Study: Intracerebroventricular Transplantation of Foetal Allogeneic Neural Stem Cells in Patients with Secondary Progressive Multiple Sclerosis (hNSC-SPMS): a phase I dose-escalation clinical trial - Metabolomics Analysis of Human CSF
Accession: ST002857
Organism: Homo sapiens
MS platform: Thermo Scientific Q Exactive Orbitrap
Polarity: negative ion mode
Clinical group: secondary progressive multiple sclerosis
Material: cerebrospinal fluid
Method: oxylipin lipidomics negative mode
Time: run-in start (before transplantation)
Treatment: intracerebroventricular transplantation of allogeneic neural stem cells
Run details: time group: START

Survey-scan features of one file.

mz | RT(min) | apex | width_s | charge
206.9724 | 1.30 | 4.5e4 | 69 | -
198.9360 | 1.31 | 2.5e4 | 14 | -
201.1129 | 1.31 | 2.2e4 | 12 | -
216.8535 | 1.31 | 2.1e4 | 9 | -
152.9776 | 1.31 | 6.0e4 | 69 | -
186.1130 | 1.33 | 1.5e5 | 5 | -
131.0703 | 1.33 | 8.9e4 | 133 | -
225.0014 | 1.33 | 2.1e4 | 12 | -
266.1513 | 1.33 | 2.0e4 | 5 | -
178.9771 | 1.33 | 1.7e5 | 69 | -
226.0240 | 1.33 | 2.3e4 | 12 | -
156.9985 | 1.33 | 2.2e4 | 25 | -
136.8933 | 1.34 | 3.6e4 | 5 | -
197.9019 | 1.34 | 3.1e4 | 56 | -
391.0733 | 1.34 | 2.2e4 | 7 | -
187.9412 | 1.34 | 2.2e4 | 27 | -
131.0351 | 1.35 | 7.9e4 | 3 | -
231.9315 | 1.35 | 3.4e4 | 73 | -
205.8394 | 1.35 | 2.8e4 | 12 | -
587.9790 | 1.35 | 2.5e4 | 15 | -
596.0107 | 1.35 | 2.3e4 | 13 | -
181.8969 | 1.35 | 3.8e4 | 69 | -
309.8567 | 1.36 | 2.0e4 | 11 | -
249.9783 | 1.37 | 3.6e4 | 15 | -
307.8561 | 1.37 | 3.2e4 | 17 | -
285.0655 | 1.37 | 2.4e4 | 18 | -
176.9979 | 1.37 | 2.3e4 | 22 | -
584.1390 | 1.37 | 2.1e4 | 7 | -
153.1024 | 1.37 | 7.5e4 | 71 | -
154.0501 | 1.37 | 3.4e4 | 82 | -
229.8742 | 1.37 | 2.4e4 | 14 | -
144.0447 | 1.37 | 2.0e4 | 16 | -
233.9466 | 1.38 | 4.6e4 | 34 | -
660.0007 | 1.38 | 2.1e4 | 10 | -
189.0076 | 1.39 | 3.5e4 | 32 | -
188.9486 | 1.39 | 3.4e4 | 70 | -
128.0706 | 1.39 | 3.1e4 | 73 | -
180.9233 | 1.39 | 2.5e4 | 23 | -
168.0659 | 1.40 | 2.5e4 | 87 | -
142.9952 | 1.40 | 2.1e4 | 4 | -
187.0970 | 1.41 | 1.3e5 | 9 | -
132.9224 | 1.41 | 7.6e4 | 80 | -
183.1133 | 1.41 | 5.8e4 | 72 | -
207.1136 | 1.41 | 3.9e4 | 65 | -
257.9138 | 1.41 | 3.3e4 | 56 | -
281.9502 | 1.41 | 2.8e4 | 26 | -
209.0791 | 1.41 | 2.6e4 | 5 | -
267.0725 | 1.41 | 2.2e4 | 3 | -
264.1356 | 1.41 | 2.1e4 | 6 | -
110.0599 | 1.41 | 2.0e4 | 12 | -
127.0866 | 1.42 | 2.2e5 | 65 | -
222.1246 | 1.42 | 4.9e4 | 66 | -
150.9820 | 1.42 | 4.3e4 | 55 | -
271.2283 | 1.42 | 2.4e4 | 20 | -
241.8921 | 1.42 | 2.4e4 | 35 | -
114.0742 | 1.43 | 2.2e4 | 25 | -
179.0708 | 1.43 | 2.2e4 | 40 | -
190.9279 | 1.43 | 1.1e5 | 68 | -
246.1250 | 1.43 | 2.3e4 | 11 | -
236.1405 | 1.45 | 4.7e4 | 66 | -
213.1242 | 1.45 | 2.3e4 | 31 | -
250.1562 | 1.45 | 2.0e4 | 10 | -
329.8591 | 1.46 | 2.6e4 | 6 | -
252.1356 | 1.46 | 2.5e4 | 43 | -
155.9019 | 1.46 | 2.2e4 | 15 | -
124.0393 | 1.47 | 6.2e4 | 65 | -
132.0656 | 1.47 | 3.4e4 | 49 | -
303.9113 | 1.47 | 2.1e4 | 5 | -
301.9141 | 1.48 | 5.6e4 | 7 | -
199.1084 | 1.48 | 2.4e4 | 34 | -
283.2646 | 1.48 | 2.3e4 | 6 | -
239.1401 | 1.48 | 2.1e4 | 11 | -
131.0432 | 1.48 | 2.0e4 | 7 | -
311.9430 | 1.48 | 1.6e5 | 7 | -
275.0010 | 1.48 | 2.3e4 | 4 | -
121.0283 | 1.49 | 1.5e5 | 175 | -
167.0194 | 1.49 | 1.1e5 | 7 | -
357.9486 | 1.49 | 8.2e4 | 7 | -
300.9997 | 1.49 | 6.1e4 | 6 | -
315.9489 | 1.49 | 5.6e4 | 6 | -
283.9479 | 1.49 | 3.7e4 | 6 | -
170.0815 | 1.49 | 2.5e4 | 49 | -
146.0238 | 1.49 | 2.5e4 | 8 | -
213.0254 | 1.50 | 2.3e5 | 6 | -
312.9511 | 1.50 | 1.3e5 | 6 | -
179.0820 | 1.50 | 7.0e4 | 66 | -
355.9691 | 1.50 | 5.1e4 | 6 | -
255.9529 | 1.50 | 4.6e4 | 6 | -
150.9880 | 1.50 | 2.4e4 | 3 | -
379.9302 | 1.50 | 2.2e4 | 3 | -
411.9590 | 1.50 | 1.7e5 | 6 | 1
329.9536 | 1.50 | 1.4e5 | 7 | -
479.9706 | 1.50 | 6.2e4 | 5 | -
302.9958 | 1.50 | 5.3e4 | 6 | -
291.8847 | 1.50 | 4.5e4 | 13 | -
136.8935 | 1.50 | 4.2e4 | 11 | -
146.0814 | 1.50 | 3.8e4 | 60 | -
248.1406 | 1.50 | 3.4e4 | 66 | -
328.9951 | 1.50 | 3.4e4 | 6 | -
184.0973 | 1.50 | 3.3e4 | 47 | -
